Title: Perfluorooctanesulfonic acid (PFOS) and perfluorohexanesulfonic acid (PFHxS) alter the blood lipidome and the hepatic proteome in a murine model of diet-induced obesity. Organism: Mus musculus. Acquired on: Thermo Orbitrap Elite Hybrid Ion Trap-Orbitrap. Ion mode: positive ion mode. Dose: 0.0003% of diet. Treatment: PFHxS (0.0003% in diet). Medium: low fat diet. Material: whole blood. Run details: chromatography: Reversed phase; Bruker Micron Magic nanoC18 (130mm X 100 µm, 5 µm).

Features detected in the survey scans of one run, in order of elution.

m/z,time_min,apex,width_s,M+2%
380.135,39.12,2.2e3,10,-
354.610,39.12,1.9e3,35,-
355.521,39.12,1.6e3,83,-
354.615,39.12,1.5e3,137,-
355.594,39.12,9.9e2,31,-
355.553,39.12,9.8e2,11,-
421.233,39.16,9.7e3,10,-
429.319,39.16,1.7e3,72,-
354.583,39.16,1.3e3,32,-
354.764,39.16,1.2e3,49,-
399.251,39.19,4.9e3,10,-
599.115,39.19,3.0e3,11,-
669.417,39.19,2.7e3,10,-
355.448,39.19,1.9e3,33,-
354.697,39.19,1.4e3,48,-
355.444,39.19,1.4e3,75,-
354.699,39.19,1.3e3,23,-
354.800,39.19,9.6e2,16,-
365.135,39.26,2.9e3,14,-
489.338,39.26,2.1e3,12,-
355.334,39.26,1.5e3,118,-
354.600,39.26,1.2e3,53,-
581.365,39.28,7.0e3,15,-
625.391,39.28,4.9e3,14,-
445.313,39.28,4.4e3,12,-
354.678,39.28,1.6e3,39,-
355.469,39.28,1.4e3,72,-
355.514,39.28,1.3e3,22,-
355.480,39.28,1.3e3,41,-
355.352,39.28,1.1e3,44,-
383.063,39.28,6.0e2,11,-
401.288,39.33,9.0e3,11,-
425.287,39.33,2.2e3,35,-
354.631,39.33,1.4e3,32,-
355.397,39.33,1.2e3,40,-
638.126,39.33,6.9e2,19,-
493.313,39.39,1.1e4,14,-
537.338,39.39,9.2e3,16,-
419.241,39.39,8.7e3,14,-
357.260,39.39,6.9e3,14,-
375.214,39.39,5.6e3,14,-
463.266,39.39,4.1e3,11,-
354.641,39.39,1.3e3,37,-
672.424,39.39,7.2e2,15,-
449.287,39.44,1.1e4,14,-
405.222,39.44,4.7e3,17,-
389.112,39.52,9.7e3,14,-
402.988,39.52,2.9e3,23,-
396.069,39.52,2.2e3,14,-
355.474,39.52,1.4e3,21,-
354.570,39.52,1.2e3,33,-
354.746,39.52,1.0e3,20,-
465.127,39.52,8.8e2,34,-
375.077,39.57,2.2e3,394,-
477.317,39.57,1.4e3,59,-
551.332,39.57,1.2e3,37,-
776.579,39.57,9.1e2,71,-
531.386,39.57,8.4e2,40,-
458.971,39.57,8.0e2,16,-
383.204,39.62,9.5e3,14,-
566.053,39.62,1.2e3,166,-
379.264,39.62,1.1e3,78,-
361.066,39.62,1.0e3,113,-
354.655,39.62,9.7e2,22,-
515.086,39.62,9.0e2,44,-
414.058,39.62,8.2e2,26,-
703.423,39.62,7.6e2,14,-
377.263,39.62,7.6e2,17,-
568.338,39.66,5.2e3,41,-
494.323,39.66,3.7e3,61,-
369.125,39.66,1.2e3,110,-
839.174,39.66,1.2e3,26,-
367.070,39.66,1.1e3,49,-
354.543,39.66,1.1e3,15,-
383.331,39.66,1.0e3,35,-
774.599,39.66,9.3e2,76,-
355.429,39.66,9.0e2,43,-
409.115,39.66,6.9e2,12,-
531.117,39.68,3.5e3,61,-
476.313,39.68,3.4e3,62,-
550.328,39.68,3.1e3,46,-
398.078,39.68,1.5e3,35,-
468.145,39.68,1.3e3,46,-
386.969,39.68,9.8e2,68,-
490.107,39.68,9.8e2,51,-
752.606,39.68,9.7e2,49,-
443.068,39.68,9.4e2,65,-
798.563,39.68,9.3e2,31,-
399.075,39.68,9.3e2,34,-
355.597,39.68,7.8e2,13,-
364.082,39.71,3.0e3,11,-
619.097,39.71,1.7e3,101,-
399.308,39.71,1.3e3,60,-
772.620,39.71,1.1e3,86,-
784.185,39.71,9.4e2,50,-
406.350,39.71,7.9e2,67,-
469.136,39.71,7.5e2,34,-
567.050,39.71,7.0e2,13,-
760.220,39.73,1.3e3,40,-
390.277,39.73,1.1e3,177,-
457.045,39.73,9.1e2,38,-
483.152,39.73,7.5e2,35,-
550.386,39.73,7.5e2,52,-
611.184,39.73,6.4e2,31,-
710.166,39.77,1.2e3,86,-
354.794,39.77,1.1e3,32,-
355.507,39.77,1.1e3,62,-
769.151,39.77,9.0e2,118,-
515.123,39.77,6.8e2,16,-
637.108,39.80,3.8e3,78,33
579.292,39.80,1.9e3,8,-
379.122,39.80,1.7e3,23,-
581.101,39.80,1.4e3,110,-
354.673,39.80,1.4e3,114,-
736.575,39.80,1.3e3,117,-
812.615,39.80,1.1e3,75,-
355.369,39.80,1.0e3,13,-
719.404,39.80,1.0e3,10,-
354.812,39.80,9.8e2,34,-
456.120,39.80,9.8e2,110,-
355.382,39.80,9.7e2,10,-
537.535,39.80,8.6e2,32,-
553.016,39.80,8.2e2,22,-
814.631,39.80,7.8e2,10,-
411.172,39.80,7.3e2,37,-
471.060,39.84,5.0e3,54,24
788.610,39.84,4.4e3,46,-
565.053,39.84,2.1e3,129,-
400.343,39.84,1.8e3,50,-
783.166,39.84,1.6e3,83,-
355.422,39.84,1.4e3,68,-
354.665,39.84,1.0e3,51,-
650.438,39.84,8.9e2,71,-
631.565,39.84,8.1e2,82,-
509.166,39.84,7.3e2,29,-
403.964,39.88,6.1e3,120,-
426.358,39.88,1.5e3,54,-
713.106,39.88,1.4e3,76,-
355.474,39.88,1.2e3,23,-
675.379,39.88,1.1e3,11,-
361.031,39.88,9.1e2,37,-
384.987,39.88,7.4e2,45,-
782.187,39.92,2.8e3,106,-
835.501,39.92,1.5e3,15,-
930.225,39.92,1.3e3,109,-
355.447,39.92,1.2e3,78,-
631.352,39.92,1.2e3,18,-
354.601,39.92,9.9e2,25,-
575.412,39.92,6.8e2,22,-
395.063,39.95,2.5e3,49,-
769.493,39.95,1.8e3,18,-
725.467,39.95,1.7e3,17,-
791.475,39.95,1.7e3,17,-
742.494,39.95,1.3e3,11,-
368.992,39.95,1.2e3,128,-
405.961,39.95,1.2e3,235,-
355.409,39.95,1.1e3,44,-
704.210,39.95,1.1e3,112,-
748.612,39.95,8.5e2,45,-
493.013,39.95,8.1e2,46,-
641.069,39.95,7.8e2,35,-
520.339,40.02,4.0e3,46,-
703.423,40.02,1.9e3,16,-
747.449,40.02,1.9e3,22,-
668.175,40.02,1.8e3,88,-
659.397,40.02,1.7e3,13,-
681.441,40.02,1.4e3,13,-
355.512,40.02,1.1e3,13,-
640.631,40.02,1.1e3,86,-
354.628,40.02,1.1e3,21,-
441.104,40.02,1.1e3,75,-
640.072,40.02,9.5e2,118,-
699.057,40.02,7.4e2,24,-
894.228,40.02,7.4e2,25,-
502.328,40.05,4.9e3,43,-
781.186,40.05,4.2e3,110,-
402.358,40.05,2.4e3,64,-
777.232,40.05,2.3e3,95,-
365.284,40.05,2.0e3,78,-
425.110,40.05,8.6e2,49,-
859.203,40.05,8.5e2,61,-
542.322,40.05,8.5e2,49,-
857.204,40.10,3.5e3,116,-
758.220,40.10,2.9e3,112,-
547.094,40.10,1.8e3,85,-
703.212,40.10,1.7e3,64,-
929.224,40.10,1.6e3,132,-
834.218,40.10,1.4e3,101,-
537.966,40.10,1.1e3,120,-
764.196,40.10,1.1e3,149,-
521.117,40.16,4.7e3,66,-
395.099,40.16,2.5e3,51,-
621.076,40.16,1.4e3,82,-
1149.325,40.16,8.2e2,24,-
855.205,40.19,6.1e3,120,-
526.328,40.19,6.0e3,59,-
788.611,40.19,3.4e3,65,-
552.018,40.19,2.4e3,100,-
362.913,40.19,1.9e3,32,-
521.342,40.19,1.3e3,58,-
455.065,40.19,1.3e3,43,-
839.174,40.19,1.0e3,54,-
355.357,40.19,9.5e2,38,-
638.127,40.19,9.0e2,37,-
367.300,40.19,8.3e2,20,-
551.331,40.19,7.9e2,10,-
603.156,40.19,7.8e2,17,-
779.230,40.19,7.2e2,52,-
1001.286,40.19,6.7e2,19,-
709.147,40.21,4.9e3,48,45
419.995,40.21,3.4e3,114,-
924.269,40.21,1.9e3,113,-
407.201,40.21,1.9e3,14,-
759.221,40.21,1.9e3,120,-
663.428,40.21,1.4e3,14,-
726.163,40.21,1.3e3,105,-
727.161,40.21,1.2e3,95,-
931.223,40.21,1.1e3,109,-
367.245,40.21,1.1e3,43,-
679.154,40.21,8.9e2,12,-
544.339,40.27,9.8e3,46,-
353.345,40.27,3.4e3,22,-
354.706,40.27,1.0e3,32,-
354.655,40.27,8.1e2,33,-
409.115,40.27,7.2e2,20,-
766.534,40.27,6.9e2,17,-
836.217,40.27,6.2e2,41,-
369.125,40.29,6.0e3,13,-
527.331,40.29,2.0e3,64,-
619.402,40.29,1.9e3,12,-
575.375,40.29,1.7e3,14,-
369.336,40.29,1.2e3,77,-
669.173,40.29,1.0e3,99,-
443.104,40.29,9.8e2,79,-
771.486,40.29,9.3e2,14,-
712.111,40.29,8.3e2,38,-
413.266,40.29,7.2e2,22,-
577.089,40.29,6.1e2,19,-
367.992,40.33,5.3e3,114,-
856.206,40.33,5.3e3,116,-
705.477,40.33,9.1e2,12,-
685.005,40.33,7.7e2,32,-
762.527,40.33,7.3e2,33,-
727.459,40.38,1.7e3,19,-
531.350,40.38,1.5e3,17,-
355.338,40.38,1.0e3,24,-
355.495,40.38,1.0e3,24,-
404.944,40.38,6.3e2,24,-
683.432,40.42,2.6e3,19,-
355.415,40.42,1.5e3,151,-
487.324,40.42,1.5e3,18,-
523.114,40.42,1.4e3,81,-
443.298,40.42,1.4e3,7,-
661.452,40.42,1.0e3,13,-
639.406,40.44,3.8e3,19,-
477.282,40.44,1.5e3,12,-
521.307,40.44,1.3e3,7,-
399.272,40.44,1.0e3,10,-
384.987,40.44,9.2e2,44,-
681.134,40.44,8.7e2,91,-
669.154,40.44,8.7e2,41,-
760.219,40.44,8.0e2,15,-
354.779,40.44,8.0e2,20,-
575.105,40.44,6.1e2,13,-
725.162,40.47,2.6e3,83,-
433.256,40.47,1.7e3,27,-
361.031,40.47,1.4e3,42,-
678.477,40.47,1.3e3,18,-
617.425,40.47,1.2e3,15,-
634.452,40.47,1.2e3,15,-
354.697,40.51,1.3e3,66,-
459.328,40.51,1.3e3,8,-
590.425,40.51,1.2e3,13,-
480.157,40.51,7.8e2,33,-
740.521,40.51,7.0e2,22,-
551.354,40.54,6.3e3,16,-
595.380,40.54,5.0e3,19,-
415.303,40.54,4.1e3,10,-
683.006,40.54,1.8e3,112,-
546.399,40.54,1.0e3,10,-
744.553,40.54,6.5e2,19,-
507.328,40.58,8.0e3,17,-
371.277,40.58,7.4e3,11,-
858.204,40.58,1.8e3,123,-
639.071,40.58,1.7e3,110,-
439.125,40.58,1.2e3,36,-
472.078,40.58,1.0e3,26,-
384.951,40.58,8.6e2,19,-
355.367,40.58,8.6e2,16,-
859.183,40.58,8.5e2,56,-
419.277,40.60,8.2e3,15,-
463.303,40.60,7.8e3,15,-
605.135,40.60,2.1e3,107,-
414.091,40.60,8.9e2,8,-
1149.325,40.60,8.5e2,63,-
748.612,40.60,6.8e2,12,-
425.215,40.64,7.4e3,10,-
375.251,40.64,6.2e3,15,-
852.229,40.64,8.8e2,46,-
620.098,40.64,7.8e2,22,-
1073.307,40.69,9.5e3,93,57
850.250,40.69,6.4e3,115,51
778.229,40.69,1.5e3,110,-
354.799,40.69,1.2e3,25,-
354.812,40.69,1.2e3,22,-
1005.242,40.69,1.0e3,75,-
355.349,40.69,9.9e2,23,-
1082.259,40.69,8.5e2,45,-
760.220,40.69,8.4e2,29,-
553.016,40.69,7.1e2,25,-
471.096,40.75,3.2e3,61,-
776.231,40.75,2.9e3,112,-
448.099,40.75,2.2e3,29,-
998.287,40.75,1.9e3,95,-
432.068,40.75,1.6e3,95,-
654.124,40.75,1.5e3,129,-
433.047,40.75,1.3e3,157,-
354.763,40.75,1.2e3,52,-
355.593,40.75,9.1e2,31,-
1151.280,40.75,8.1e2,59,-
354.631,40.75,7.6e2,33,-
1001.287,40.75,7.5e2,20,-
679.154,40.75,7.1e2,29,-
982.256,40.75,6.4e2,19,-
463.130,40.81,7.2e3,64,25
593.156,40.81,4.4e3,99,35
365.114,40.81,1.3e3,27,-
784.185,40.81,9.1e2,77,-
507.065,40.81,8.6e2,47,-
458.971,40.81,7.7e2,27,-
355.571,40.81,7.6e2,29,-
932.223,40.81,7.3e2,20,-
567.050,40.81,7.1e2,25,-
367.070,40.81,7.0e2,55,-
354.615,40.83,1.4e3,33,-
354.684,40.83,1.2e3,32,-
354.786,40.83,1.1e3,70,-
1007.220,40.83,8.4e2,24,-
714.090,40.83,7.5e2,43,-
641.069,40.83,6.1e2,24,-
628.193,40.87,4.5e3,114,-
409.115,40.87,3.1e3,24,-
651.143,40.87,3.0e3,110,33
667.175,40.87,2.9e3,95,-
925.269,40.87,1.5e3,141,-
370.085,40.87,1.4e3,131,-
354.728,40.87,1.0e3,37,-
1222.344,40.87,9.9e2,86,-
858.185,40.87,9.4e2,93,-
355.605,40.87,8.9e2,42,-
354.545,40.87,8.8e2,17,-
699.057,40.87,8.6e2,23,-
712.127,40.87,8.3e2,54,-
537.149,40.87,8.0e2,13,-
595.136,40.94,3.9e3,29,30
1148.325,40.94,1.4e3,29,-
1000.287,40.94,1.3e3,123,-
381.261,40.94,1.1e3,31,-
603.156,40.94,1.1e3,26,-
354.555,40.94,8.0e2,19,-
611.184,40.94,7.7e2,49,-
927.268,40.94,7.7e2,18,-
611.985,40.94,6.5e2,19,-
635.128,40.97,1.0e4,47,-
385.293,40.97,4.7e3,16,-
496.200,40.97,2.0e3,25,-
354.586,40.97,1.4e3,32,-
354.774,40.97,1.3e3,38,-
580.123,40.97,1.1e3,105,-
355.580,40.97,1.0e3,76,-
712.111,40.97,6.8e2,16,-
1334.346,40.97,6.6e2,15,-
405.222,41.03,1.5e3,32,-
910.236,41.03,8.3e2,95,-
1220.344,41.03,7.8e2,114,-
355.646,41.03,6.4e2,18,-
355.471,41.06,1.2e3,15,-
419.038,41.06,1.1e3,78,-
354.722,41.09,1.7e3,33,-
363.022,41.09,1.4e3,107,-
355.494,41.09,9.6e2,46,-
873.200,41.12,2.2e3,73,59
354.599,41.12,1.1e3,12,-
490.107,41.12,1.0e3,78,-
354.791,41.12,8.4e2,49,-
449.113,41.14,4.8e3,9,-
531.385,41.14,1.4e3,60,-
354.662,41.14,1.1e3,42,-
355.623,41.14,7.9e2,36,-
368.425,41.14,7.8e2,26,-
354.615,41.18,1.3e3,14,-
354.592,41.18,1.3e3,20,-
355.524,41.18,1.2e3,20,-
355.549,41.18,1.2e3,37,-
1223.342,41.18,6.2e2,23,-
461.951,41.21,4.7e3,209,-
1146.325,41.21,1.5e3,25,-
355.386,41.21,1.3e3,41,-
1077.303,41.21,1.3e3,25,-
355.554,41.21,9.3e2,18,-
